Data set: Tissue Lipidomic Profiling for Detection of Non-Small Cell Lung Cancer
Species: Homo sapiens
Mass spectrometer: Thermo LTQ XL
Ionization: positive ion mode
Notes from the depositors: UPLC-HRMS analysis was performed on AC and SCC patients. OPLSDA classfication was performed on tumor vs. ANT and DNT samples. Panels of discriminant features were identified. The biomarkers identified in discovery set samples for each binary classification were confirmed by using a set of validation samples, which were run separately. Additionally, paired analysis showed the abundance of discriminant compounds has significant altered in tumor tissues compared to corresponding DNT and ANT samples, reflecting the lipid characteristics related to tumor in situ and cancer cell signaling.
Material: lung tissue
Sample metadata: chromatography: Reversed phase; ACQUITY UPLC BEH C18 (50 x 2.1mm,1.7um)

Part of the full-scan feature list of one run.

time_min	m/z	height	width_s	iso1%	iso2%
0.58	497.2163	9.4e5	7	-	-
0.58	582.2676	7.8e5	7	-	-
0.58	104.0782	7.8e5	10	-	-
0.60	839.3400	6.1e6	8	57	28
0.60	546.3057	3.2e6	10	-	-
0.60	532.3611	2.8e6	11	-	-
0.60	444.0971	2.6e6	9	-	-
0.60	467.0234	2.6e6	8	-	-
0.60	120.0657	2.5e6	15	-	-
0.60	274.2494	2.5e6	11	-	-
0.60	427.0708	2.3e6	9	-	-
0.60	710.4589	2.3e6	7	-	-
0.60	348.1933	2.2e6	13	-	-
0.60	576.3867	2.1e6	6	-	-
0.60	209.0920	1.9e6	13	-	-
0.60	312.2298	1.7e6	6	-	-
0.60	689.4804	1.6e6	6	-	-
0.60	118.0654	1.4e6	22	-	-
0.60	502.2432	1.3e6	6	-	-
0.60	211.1692	1.1e6	12	-	-
0.60	351.1929	1.0e6	10	-	-
0.62	376.2591	7.4e6	11	23	-
0.62	267.1225	6.5e6	12	-	-
0.62	398.2410	6.4e6	10	38	-
0.62	450.3784	6.2e6	11	24	-
0.62	488.3345	6.1e6	11	33	-
0.62	867.3707	6.0e6	9	63	-
0.62	350.2090	4.2e6	15	37	-
0.62	334.2351	4.2e6	13	-	-
0.62	121.0649	3.3e6	11	-	-
0.62	336.2506	3.1e6	19	-	-
0.62	295.1174	2.9e6	10	-	-
0.62	332.2195	2.3e6	11	-	-
0.62	649.5254	2.1e6	10	-	-
0.62	257.2222	1.8e6	9	-	-
0.62	621.5349	1.8e6	8	-	-
0.62	449.0528	1.8e6	8	-	-
0.62	532.2892	1.7e6	16	-	-
0.62	504.2588	1.6e6	9	-	-
0.62	566.2723	1.4e6	10	-	-
